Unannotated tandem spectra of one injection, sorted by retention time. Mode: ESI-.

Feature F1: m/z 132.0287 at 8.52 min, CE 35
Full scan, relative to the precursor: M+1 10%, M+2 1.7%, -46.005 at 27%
{"ions": [[71.0123,13],[77.0130,5],[88.0389,100],[89.0359,4],[89.0422,4],[114.0182,7],[115.0021,27],[132.0287,55]]}

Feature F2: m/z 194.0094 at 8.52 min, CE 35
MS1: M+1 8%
{"ions": [[65.9970,100],[102.0082,49],[142.0031,3],[194.0093,77]]}

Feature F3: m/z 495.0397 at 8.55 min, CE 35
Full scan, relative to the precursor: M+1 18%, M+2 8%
{"ions": [[78.9575,100],[96.9681,73],[111.0184,9],[138.9785,8],[150.9785,8],[192.9890,6],[210.9999,22],[280.0215,14],[323.0272,93]]}

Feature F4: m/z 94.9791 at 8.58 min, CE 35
{"ions": [[76.9685,100],[94.9791,65]]}

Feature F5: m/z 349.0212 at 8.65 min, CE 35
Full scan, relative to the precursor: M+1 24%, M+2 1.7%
{"ions": [[157.0141,6],[165.0192,100],[190.0144,8],[206.0095,5],[266.0209,11],[293.0318,13],[294.0155,22],[321.0264,11],[349.0203,28]]}

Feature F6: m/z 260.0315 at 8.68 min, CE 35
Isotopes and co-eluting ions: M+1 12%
{"ions": [[190.0144,100],[206.0092,3],[217.0255,37]]}

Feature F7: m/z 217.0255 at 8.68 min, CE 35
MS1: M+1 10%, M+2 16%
{"ions": [[190.0144,100],[217.0254,25]]}

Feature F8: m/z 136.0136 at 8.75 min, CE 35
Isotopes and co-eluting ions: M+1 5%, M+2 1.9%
{"ions": [[65.0130,77],[65.9970,100],[93.0080,6],[109.0028,11],[109.9405,26],[136.0136,49]]}

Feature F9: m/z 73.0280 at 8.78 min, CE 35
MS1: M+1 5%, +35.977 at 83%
{"ions": [[72.9916,30],[73.0280,100]]}

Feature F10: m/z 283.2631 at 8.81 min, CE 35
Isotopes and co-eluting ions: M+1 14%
{"ions": [[78.9575,1],[124.0056,1],[190.0143,1],[229.0261,1],[256.0369,4],[283.2630,100]]}

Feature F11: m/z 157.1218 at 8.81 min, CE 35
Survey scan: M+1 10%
{"ions": [[83.0123,5],[102.0082,81],[113.0593,15],[113.0957,3],[130.0032,23],[157.1219,100]]}

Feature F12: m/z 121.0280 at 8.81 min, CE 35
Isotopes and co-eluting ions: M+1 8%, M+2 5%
{"ions": [[65.9971,37],[71.0316,2],[76.0381,9],[77.0388,2],[79.9559,2],[93.0331,4],[94.0285,7],[94.9916,3],[121.0280,100]]}

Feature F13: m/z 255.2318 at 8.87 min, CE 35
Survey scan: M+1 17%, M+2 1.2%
{"ions": [[255.2030,1],[255.2319,100],[255.2869,1]]}

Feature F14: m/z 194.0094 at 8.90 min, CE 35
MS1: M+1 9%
{"ions": [[65.9970,100],[102.0082,48],[142.0030,3],[166.0148,3],[194.0093,74]]}

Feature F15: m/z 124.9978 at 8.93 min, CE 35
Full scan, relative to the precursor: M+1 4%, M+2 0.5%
{"ions": [[81.0077,1],[101.9114,1],[112.0106,1],[124.9978,100]]}

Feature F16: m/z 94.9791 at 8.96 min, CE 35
{"ions": [[76.9686,100],[94.9791,67]]}

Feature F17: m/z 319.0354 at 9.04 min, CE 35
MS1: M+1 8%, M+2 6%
{"ions": [[78.9576,6],[86.0232,4],[96.9681,30],[120.0110,57],[134.0266,100],[221.0590,72]]}

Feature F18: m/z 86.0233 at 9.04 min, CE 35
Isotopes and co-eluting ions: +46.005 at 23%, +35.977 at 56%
{"ions": [[59.0122,1],[68.9855,1],[77.0582,1],[86.0232,100]]}

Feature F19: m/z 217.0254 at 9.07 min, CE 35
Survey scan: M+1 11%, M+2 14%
{"ions": [[78.9576,6],[87.0072,3],[96.9681,16],[111.0436,5],[155.0335,3],[190.0144,100],[217.0254,24]]}

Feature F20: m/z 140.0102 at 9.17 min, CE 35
{"ions": [[78.9575,100],[112.9865,3],[113.9334,4],[114.0082,7],[122.9054,16],[140.0105,8]]}

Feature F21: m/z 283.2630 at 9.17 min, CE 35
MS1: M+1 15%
{"ions": [[96.9680,1],[124.0058,1],[190.0145,1],[212.0225,2],[229.0260,1],[256.0368,3],[283.2631,100]]}

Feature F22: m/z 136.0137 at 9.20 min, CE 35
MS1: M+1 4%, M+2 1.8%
{"ions": [[65.0130,77],[65.9970,100],[78.9576,5],[93.0079,7],[109.0028,12],[109.9404,32],[118.0123,5],[136.0137,58]]}

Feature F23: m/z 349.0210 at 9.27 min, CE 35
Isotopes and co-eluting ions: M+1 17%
{"ions": [[157.0141,6],[165.0192,100],[190.0143,8],[206.0094,4],[266.0210,12],[293.0320,14],[294.0155,22],[321.0264,11],[349.0204,28]]}

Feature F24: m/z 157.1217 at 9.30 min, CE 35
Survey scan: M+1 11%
{"ions": [[83.0124,5],[102.0082,62],[113.0593,15],[113.0957,3],[130.0031,17],[157.1219,100]]}

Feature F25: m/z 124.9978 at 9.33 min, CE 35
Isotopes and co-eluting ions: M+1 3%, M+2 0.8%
{"ions": [[69.0329,1],[81.0077,1],[124.9978,100]]}

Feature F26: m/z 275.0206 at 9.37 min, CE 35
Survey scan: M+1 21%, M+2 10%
{"ions": [[71.0124,4],[115.0021,54],[159.0091,100],[275.0208,51]]}

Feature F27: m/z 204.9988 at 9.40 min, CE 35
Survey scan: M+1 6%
{"ions": [[81.0331,7],[89.9970,6],[90.0082,11],[102.0082,13],[117.0077,5],[133.9980,100],[149.9929,71],[161.9929,9],[177.9884,18],[178.0143,20]]}

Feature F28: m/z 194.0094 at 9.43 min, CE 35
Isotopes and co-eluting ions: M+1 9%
{"ions": [[65.9971,100],[78.9575,18],[96.9681,82],[102.0082,42],[142.0033,3],[176.9343,4],[194.0094,65]]}

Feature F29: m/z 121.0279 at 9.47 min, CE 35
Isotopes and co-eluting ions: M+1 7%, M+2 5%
{"ions": [[65.9971,36],[66.0333,1],[71.0316,1],[79.9560,1],[93.0332,5],[94.0283,5],[94.9915,2],[121.0281,100]]}

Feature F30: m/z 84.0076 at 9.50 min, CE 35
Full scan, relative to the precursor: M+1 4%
{"ions": [[52.7426,38],[53.9573,38],[54.2892,30],[68.0718,54],[84.0075,100]]}

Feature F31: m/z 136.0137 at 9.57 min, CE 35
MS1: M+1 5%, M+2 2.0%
{"ions": [[65.0130,79],[65.9970,100],[93.0078,8],[109.0027,13],[109.9404,25],[118.0123,7],[136.0136,58]]}

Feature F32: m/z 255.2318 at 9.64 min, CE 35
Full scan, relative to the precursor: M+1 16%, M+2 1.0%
{"ions": [[78.9575,1],[236.9016,2],[255.2319,100]]}

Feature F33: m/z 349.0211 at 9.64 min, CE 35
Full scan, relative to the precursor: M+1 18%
{"ions": [[157.0141,6],[165.0192,100],[190.0141,8],[206.0097,4],[266.0210,11],[293.0320,14],[294.0155,23],[321.0266,11],[349.0202,29]]}

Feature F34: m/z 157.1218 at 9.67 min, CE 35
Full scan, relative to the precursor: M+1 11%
{"ions": [[83.0123,5],[102.0082,63],[113.0593,13],[113.0956,3],[130.0032,16],[157.1219,100]]}

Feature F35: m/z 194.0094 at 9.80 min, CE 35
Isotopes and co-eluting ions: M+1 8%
{"ions": [[65.9970,100],[96.9681,9],[102.0083,47],[166.0142,3],[194.0093,73]]}

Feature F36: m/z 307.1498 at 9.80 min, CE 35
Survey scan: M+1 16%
{"ions": [[101.0229,5],[145.0966,100],[217.1182,5]]}

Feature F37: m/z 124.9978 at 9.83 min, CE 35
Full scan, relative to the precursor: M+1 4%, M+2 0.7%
{"ions": [[81.0080,1],[90.9780,1],[124.9978,100]]}

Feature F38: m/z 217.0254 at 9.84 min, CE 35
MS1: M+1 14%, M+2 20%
{"ions": [[145.0966,11],[190.0144,100],[217.0255,25]]}

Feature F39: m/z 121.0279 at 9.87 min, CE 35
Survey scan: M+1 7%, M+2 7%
{"ions": [[65.9971,34],[66.0334,1],[71.0315,2],[79.9558,1],[93.0332,5],[94.0283,6],[94.9916,3],[121.0281,100]]}

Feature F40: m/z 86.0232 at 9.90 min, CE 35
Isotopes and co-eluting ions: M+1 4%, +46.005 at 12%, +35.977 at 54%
{"ions": [[57.9323,1],[59.0123,2],[65.9516,1],[68.0126,1],[86.0232,100]]}

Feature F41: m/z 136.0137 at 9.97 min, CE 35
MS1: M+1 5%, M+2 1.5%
{"ions": [[65.0130,74],[65.9970,100],[93.0079,8],[109.0028,11],[109.9405,29],[136.0137,68]]}

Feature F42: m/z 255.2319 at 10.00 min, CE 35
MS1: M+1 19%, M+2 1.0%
{"ions": [[236.9020,1],[255.2319,100]]}

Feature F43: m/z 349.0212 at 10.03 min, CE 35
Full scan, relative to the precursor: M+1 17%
{"ions": [[96.9681,11],[157.0142,6],[165.0193,100],[190.0144,8],[206.0095,4],[266.0211,10],[293.0320,12],[294.0156,24],[321.0264,11],[349.0202,28]]}

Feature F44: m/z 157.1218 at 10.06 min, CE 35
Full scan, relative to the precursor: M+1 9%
{"ions": [[83.0123,4],[102.0082,61],[113.0592,13],[113.0957,3],[130.0031,17],[157.1219,100]]}

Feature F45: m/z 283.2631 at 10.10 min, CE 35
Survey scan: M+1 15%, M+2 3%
{"ions": [[78.9574,1],[96.9682,1],[184.9842,1],[190.0147,1],[229.0256,1],[239.2012,1],[256.0367,4],[283.2631,100]]}

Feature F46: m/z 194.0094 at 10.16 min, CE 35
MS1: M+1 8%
{"ions": [[65.9970,100],[96.9681,8],[102.0082,47],[166.0144,4],[194.0094,72]]}

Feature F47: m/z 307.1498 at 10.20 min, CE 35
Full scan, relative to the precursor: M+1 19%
{"ions": [[101.0229,5],[145.0966,100],[217.1180,5]]}

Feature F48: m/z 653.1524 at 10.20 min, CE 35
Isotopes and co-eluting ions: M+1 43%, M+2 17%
{"ions": [[128.0338,72],[143.0446,100],[160.0059,32],[170.0444,20],[175.0168,22],[210.0870,28],[239.0662,27],[296.0875,46],[314.0982,30],[348.0858,33]]}

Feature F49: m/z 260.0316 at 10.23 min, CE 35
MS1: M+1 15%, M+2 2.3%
{"ions": [[78.9576,5],[190.0145,100],[206.0095,3],[217.0255,37],[260.0293,3]]}

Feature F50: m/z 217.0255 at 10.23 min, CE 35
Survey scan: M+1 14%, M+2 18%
{"ions": [[145.0966,4],[190.0145,100],[217.0256,25]]}

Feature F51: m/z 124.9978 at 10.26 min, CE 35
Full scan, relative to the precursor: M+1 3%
{"ions": [[51.9203,1],[81.0078,1],[82.0789,1],[100.0148,1],[119.0780,1],[124.9978,100]]}

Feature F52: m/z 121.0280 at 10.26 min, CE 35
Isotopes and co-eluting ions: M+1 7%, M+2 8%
{"ions": [[65.9970,34],[71.0317,1],[76.0380,1],[79.9558,1],[93.0331,5],[94.0282,5],[94.9915,3],[121.0281,100]]}

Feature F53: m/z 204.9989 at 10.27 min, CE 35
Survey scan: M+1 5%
{"ions": [[89.9970,6],[90.0082,11],[102.0082,15],[117.0079,5],[121.9981,4],[133.9980,100],[149.9929,72],[161.9930,9],[177.9883,17],[178.0141,21]]}

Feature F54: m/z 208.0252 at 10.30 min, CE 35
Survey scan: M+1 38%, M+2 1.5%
{"ions": [[75.0073,3],[87.0072,3],[126.0082,6],[153.0191,19],[165.0193,6],[179.0224,29],[180.0302,19],[181.0140,2],[206.0097,3],[208.0252,100]]}

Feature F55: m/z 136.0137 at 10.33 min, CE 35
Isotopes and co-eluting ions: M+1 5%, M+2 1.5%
{"ions": [[65.0131,72],[65.9971,100],[93.0080,8],[109.0028,11],[109.9405,29],[136.0137,71]]}

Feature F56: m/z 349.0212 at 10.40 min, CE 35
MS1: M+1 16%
{"ions": [[157.0140,6],[165.0192,100],[190.0142,8],[206.0096,4],[266.0210,11],[293.0317,14],[294.0154,24],[321.0263,11],[349.0201,29]]}

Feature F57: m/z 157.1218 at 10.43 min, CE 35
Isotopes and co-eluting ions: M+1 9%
{"ions": [[83.0124,4],[102.0082,48],[113.0593,12],[113.0956,2],[130.0031,12],[139.0748,2],[157.1219,100]]}

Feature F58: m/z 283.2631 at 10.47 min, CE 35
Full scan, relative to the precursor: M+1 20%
{"ions": [[128.0338,1],[190.0149,1],[229.0265,1],[256.0369,4],[283.2630,100]]}

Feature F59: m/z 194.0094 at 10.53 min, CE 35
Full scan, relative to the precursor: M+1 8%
{"ions": [[65.9970,100],[102.0083,44],[142.0030,4],[166.0146,3],[194.0093,71]]}

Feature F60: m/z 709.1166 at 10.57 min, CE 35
{"ions": [[96.9586,100],[128.0338,27],[143.0446,36],[160.0059,16],[179.0446,11],[210.0871,13],[254.0771,23],[272.0878,45],[304.0596,8],[306.0753,57]]}

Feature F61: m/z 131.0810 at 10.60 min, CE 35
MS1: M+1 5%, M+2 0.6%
{"ions": [[65.9970,1],[83.0599,1],[85.0753,1],[87.0435,1],[88.0388,1],[113.0703,1],[131.0810,100]]}

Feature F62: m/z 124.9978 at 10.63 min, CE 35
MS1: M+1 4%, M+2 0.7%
{"ions": [[69.8888,1],[81.0079,1],[91.1043,1],[119.8986,1],[124.9978,100]]}

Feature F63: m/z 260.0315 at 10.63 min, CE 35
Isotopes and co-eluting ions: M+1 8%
{"ions": [[190.0144,100],[206.0094,3],[217.0255,38]]}

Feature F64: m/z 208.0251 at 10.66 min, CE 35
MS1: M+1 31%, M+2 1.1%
{"ions": [[75.0073,3],[87.0073,2],[126.0082,6],[153.0191,19],[165.0192,6],[179.0223,28],[180.0301,19],[181.0140,2],[206.0098,3],[208.0251,100]]}

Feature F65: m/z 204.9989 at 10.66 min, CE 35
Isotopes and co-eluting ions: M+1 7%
{"ions": [[89.9971,4],[90.0082,11],[102.0082,10],[117.0081,3],[121.9980,4],[133.9980,100],[149.9929,69],[161.9930,9],[177.9881,19],[178.0139,13]]}

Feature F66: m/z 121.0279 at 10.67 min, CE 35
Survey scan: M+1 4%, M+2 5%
{"ions": [[65.9970,26],[71.0318,1],[76.0379,1],[93.0330,5],[94.0283,6],[94.9915,3],[121.0281,100]]}

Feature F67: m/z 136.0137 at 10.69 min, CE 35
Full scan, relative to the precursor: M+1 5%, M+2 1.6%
{"ions": [[65.0130,60],[65.9970,100],[93.0079,10],[109.0027,10],[109.9404,29],[118.9404,3],[136.0137,76]]}

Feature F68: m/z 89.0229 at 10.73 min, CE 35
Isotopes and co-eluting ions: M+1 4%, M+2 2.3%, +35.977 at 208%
{"ions": [[59.0124,1],[60.9916,4],[71.0123,3],[77.9989,1],[83.8870,1],[87.0073,1],[89.0229,100]]}

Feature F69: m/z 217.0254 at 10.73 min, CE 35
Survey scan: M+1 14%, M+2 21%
{"ions": [[96.9586,30],[190.0144,100],[217.0255,25]]}

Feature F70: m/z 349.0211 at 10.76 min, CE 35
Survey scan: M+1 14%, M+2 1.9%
{"ions": [[157.0142,6],[165.0192,100],[190.0143,8],[206.0095,5],[266.0210,11],[293.0318,12],[294.0155,22],[321.0263,11],[349.0202,28]]}

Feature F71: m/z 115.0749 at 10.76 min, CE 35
{"ions": [[59.0124,8],[71.0124,5],[71.0487,53],[72.0441,3],[74.0232,5],[89.0129,3],[96.9587,4],[97.0282,7],[98.0236,5],[115.0749,100]]}

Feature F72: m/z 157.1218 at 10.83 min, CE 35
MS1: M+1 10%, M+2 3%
{"ions": [[83.0124,4],[102.0082,46],[113.0593,12],[113.0955,2],[129.0541,1],[130.0031,13],[157.1219,100]]}

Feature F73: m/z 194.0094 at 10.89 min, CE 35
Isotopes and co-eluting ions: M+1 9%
{"ions": [[65.9971,100],[89.0139,4],[96.9586,15],[102.0082,44],[113.0141,4],[114.0172,10],[142.0032,3],[194.0094,72]]}

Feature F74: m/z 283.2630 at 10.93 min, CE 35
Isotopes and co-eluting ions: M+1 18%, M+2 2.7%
{"ions": [[190.0142,1],[229.0260,1],[239.2009,1],[256.0367,4],[283.2630,100]]}

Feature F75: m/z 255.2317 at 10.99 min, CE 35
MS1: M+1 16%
{"ions": [[78.9576,2],[96.9678,1],[255.2319,100]]}

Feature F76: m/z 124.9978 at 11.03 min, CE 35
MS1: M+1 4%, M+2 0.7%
{"ions": [[50.0726,1],[81.0080,1],[124.9978,100]]}

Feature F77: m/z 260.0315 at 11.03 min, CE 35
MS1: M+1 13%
{"ions": [[190.0144,100],[217.0255,39]]}

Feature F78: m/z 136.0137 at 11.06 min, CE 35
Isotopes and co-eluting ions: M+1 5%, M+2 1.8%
{"ions": [[65.0130,73],[65.9970,100],[93.0079,10],[109.0027,10],[109.9405,31],[136.0137,87]]}

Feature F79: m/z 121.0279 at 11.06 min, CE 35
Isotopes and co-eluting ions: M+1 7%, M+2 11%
{"ions": [[65.9970,29],[66.0334,1],[76.0382,1],[79.9555,1],[93.0331,5],[94.0282,6],[94.9917,6],[121.0280,100]]}

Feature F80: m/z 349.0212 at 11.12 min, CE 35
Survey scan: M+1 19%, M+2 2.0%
{"ions": [[157.0141,6],[165.0193,100],[190.0143,9],[206.0095,5],[266.0210,10],[293.0319,14],[294.0154,23],[321.0264,10],[349.0207,29]]}

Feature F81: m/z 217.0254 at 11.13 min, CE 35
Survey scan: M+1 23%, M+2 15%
{"ions": [[96.9679,3],[190.0144,100],[217.0255,25]]}

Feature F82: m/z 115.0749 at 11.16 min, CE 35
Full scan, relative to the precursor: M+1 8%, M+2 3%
{"ions": [[59.0125,8],[71.0125,4],[71.0487,50],[72.0440,5],[74.0233,4],[89.0130,4],[97.0280,5],[97.0389,2],[98.0232,6],[115.0749,100]]}

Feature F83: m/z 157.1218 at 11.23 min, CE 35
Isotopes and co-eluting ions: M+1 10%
{"ions": [[69.0331,6],[83.0123,4],[90.9698,2],[102.0082,43],[113.0592,11],[113.0955,2],[130.0032,11],[139.0748,1],[157.1219,100]]}

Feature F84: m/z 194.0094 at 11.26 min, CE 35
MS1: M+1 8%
{"ions": [[65.9970,100],[102.0082,42],[114.0172,3],[142.0033,3],[166.0147,4],[194.0093,72]]}

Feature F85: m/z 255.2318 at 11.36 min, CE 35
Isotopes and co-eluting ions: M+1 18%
{"ions": [[87.0071,1],[236.9011,1],[255.2319,100]]}

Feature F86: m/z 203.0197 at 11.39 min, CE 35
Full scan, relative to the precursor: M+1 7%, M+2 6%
{"ions": [[77.0130,25],[89.0130,4],[105.0079,11],[121.0029,30],[133.0028,33],[148.0138,4],[148.9977,21],[160.0138,4],[176.0087,100],[177.0128,3]]}

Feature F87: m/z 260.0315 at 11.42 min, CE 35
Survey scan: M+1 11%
{"ions": [[190.0144,100],[217.0255,38]]}

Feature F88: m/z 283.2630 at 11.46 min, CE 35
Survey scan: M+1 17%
{"ions": [[190.0144,1],[229.0256,1],[256.0366,4],[283.2631,100]]}

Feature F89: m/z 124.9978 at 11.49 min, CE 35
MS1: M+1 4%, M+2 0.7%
{"ions": [[81.0078,1],[124.9978,100]]}

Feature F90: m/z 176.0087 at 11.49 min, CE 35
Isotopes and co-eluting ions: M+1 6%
{"ions": [[65.9969,4],[77.0130,46],[90.0083,5],[105.0079,6],[121.0029,79],[122.0066,3],[133.0028,7],[148.9977,26],[149.9819,4],[176.0088,100]]}

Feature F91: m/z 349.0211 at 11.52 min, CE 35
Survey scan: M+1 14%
{"ions": [[157.0142,7],[165.0193,100],[190.0142,8],[206.0093,4],[266.0209,11],[293.0318,14],[294.0155,22],[321.0263,11],[349.0200,26]]}

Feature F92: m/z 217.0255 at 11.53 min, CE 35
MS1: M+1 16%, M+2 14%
{"ions": [[190.0145,100],[217.0255,25]]}

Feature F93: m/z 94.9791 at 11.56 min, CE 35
{"ions": [[76.9686,100],[94.9791,72]]}

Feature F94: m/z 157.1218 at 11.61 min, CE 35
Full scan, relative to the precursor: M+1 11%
{"ions": [[65.0129,2],[83.0124,3],[97.0643,1],[102.0082,40],[113.0592,10],[113.0955,2],[130.0031,11],[139.0746,2],[157.1219,100]]}

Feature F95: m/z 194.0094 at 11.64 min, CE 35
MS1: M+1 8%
{"ions": [[65.9971,100],[102.0083,44],[166.0140,3],[194.0094,77]]}

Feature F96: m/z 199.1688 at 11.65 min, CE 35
{"ions": [[101.0129,4],[102.0083,6],[126.0082,13],[137.0956,4],[154.0033,11],[155.1063,42],[172.0136,5],[173.0094,5],[181.9981,50],[199.1689,100]]}

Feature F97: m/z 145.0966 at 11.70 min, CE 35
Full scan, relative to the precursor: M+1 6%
{"ions": [[87.0074,1],[97.0758,1],[99.0914,1],[145.0967,100]]}

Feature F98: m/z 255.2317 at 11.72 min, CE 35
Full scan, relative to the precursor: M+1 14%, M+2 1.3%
{"ions": [[255.2033,1],[255.2320,100],[255.2868,1]]}

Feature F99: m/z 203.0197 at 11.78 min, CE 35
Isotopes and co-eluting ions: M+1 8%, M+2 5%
{"ions": [[77.0130,24],[89.0129,4],[105.0079,14],[121.0029,32],[133.0028,37],[148.0137,4],[148.9977,24],[160.0138,4],[176.0087,100]]}

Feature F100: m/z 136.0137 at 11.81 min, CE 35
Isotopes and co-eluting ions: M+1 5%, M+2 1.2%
{"ions": [[65.0131,44],[65.9970,88],[93.0079,14],[109.0028,6],[109.9405,21],[136.0137,100]]}
